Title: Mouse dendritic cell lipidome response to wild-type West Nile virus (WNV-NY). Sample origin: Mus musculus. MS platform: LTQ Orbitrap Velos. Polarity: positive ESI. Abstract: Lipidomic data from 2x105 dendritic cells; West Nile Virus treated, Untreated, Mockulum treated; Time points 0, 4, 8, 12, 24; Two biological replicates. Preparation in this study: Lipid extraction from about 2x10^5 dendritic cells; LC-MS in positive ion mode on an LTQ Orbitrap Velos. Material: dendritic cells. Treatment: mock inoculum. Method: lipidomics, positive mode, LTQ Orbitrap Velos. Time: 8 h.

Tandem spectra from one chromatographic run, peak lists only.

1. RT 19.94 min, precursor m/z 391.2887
113.113 19
148.991 56
167.021 22
168.090 2
195.125 5
233.230 2
261.142 12
263.296 2
275.290 5
279.169 100
301.156 2
331.272 2
335.148 23
345.255 4
346.418 2
349.430 2
355.295 4
359.326 4
361.254 2
373.350 36
374.227 7
391.283 9

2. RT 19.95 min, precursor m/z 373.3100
115.992 23
119.014 25
187.099 56
206.231 29
269.039 24
269.136 43
287.011 65
351.379 27
357.069 100

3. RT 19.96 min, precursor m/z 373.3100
172.141 9
175.175 5
187.189 4
217.274 10
239.275 4
254.227 5
255.281 4
269.226 8
285.307 7
288.227 4
310.354 5
315.292 6
327.223 16
328.296 7
329.253 4
331.164 9
337.409 13
341.136 5
345.203 12
355.306 62
356.247 10
357.104 100

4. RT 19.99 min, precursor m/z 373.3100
153.060 5
172.213 9
202.216 14
213.211 5
225.014 4
243.100 5
245.177 7
269.250 7
282.773 4
295.158 4
310.180 5
313.291 7
317.242 13
319.255 4
327.382 28
328.324 14
330.242 4
337.340 11
338.281 8
355.414 50
356.254 8
357.174 100

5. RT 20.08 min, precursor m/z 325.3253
217.198 3
235.241 4
251.256 2
253.173 100
253.917 2
265.167 1
267.320 1
269.259 2
271.223 12
279.310 2
289.273 2
290.179 7
293.235 3
294.220 1
297.268 2
307.312 34
308.302 4

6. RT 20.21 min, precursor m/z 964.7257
233.235 7
291.213 14
349.285 7
367.379 3
407.350 10
425.257 2
465.409 8
483.376 3
521.917 2
523.346 7
541.428 2
580.518 2
581.576 5
639.455 5
657.653 2
697.469 2
715.602 4
755.389 2
831.916 2
889.694 2
946.473 12
947.729 100

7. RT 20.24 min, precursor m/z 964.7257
233.126 12
291.133 12
347.345 2
349.185 11
407.238 12
425.446 4
465.350 12
483.567 2
523.521 7
541.454 6
581.301 10
599.496 5
639.525 8
697.500 9
703.796 5
755.592 6
773.622 3
813.312 3
888.842 3
939.338 3
947.149 21
947.825 100

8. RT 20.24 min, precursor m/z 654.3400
181.028 2
283.112 3
313.123 7
339.176 1
369.186 22
487.133 3
543.197 46
599.260 100

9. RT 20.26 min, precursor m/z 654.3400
369.178 3
543.222 10
599.276 100
600.328 2
637.295 12

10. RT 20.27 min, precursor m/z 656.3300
175.018 2
181.028 10
205.216 1
231.078 3
266.201 2
283.112 7
284.116 4
292.903 2
313.123 20
314.127 10
369.187 31
370.190 26
375.149 2
431.224 2
487.135 5
488.137 6
530.840 1
543.196 50
544.200 77
599.259 49
600.263 100
656.325 44

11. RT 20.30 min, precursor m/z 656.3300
369.193 2
370.192 1
543.243 11
544.246 7
599.325 100
600.257 65
600.907 3

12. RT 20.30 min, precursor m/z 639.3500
112.081 3
150.153 2
152.960 3
289.788 4
393.083 4
394.090 5
433.159 5
469.455 3
526.191 11
527.191 26
582.252 24
583.254 100
622.802 3
625.631 3
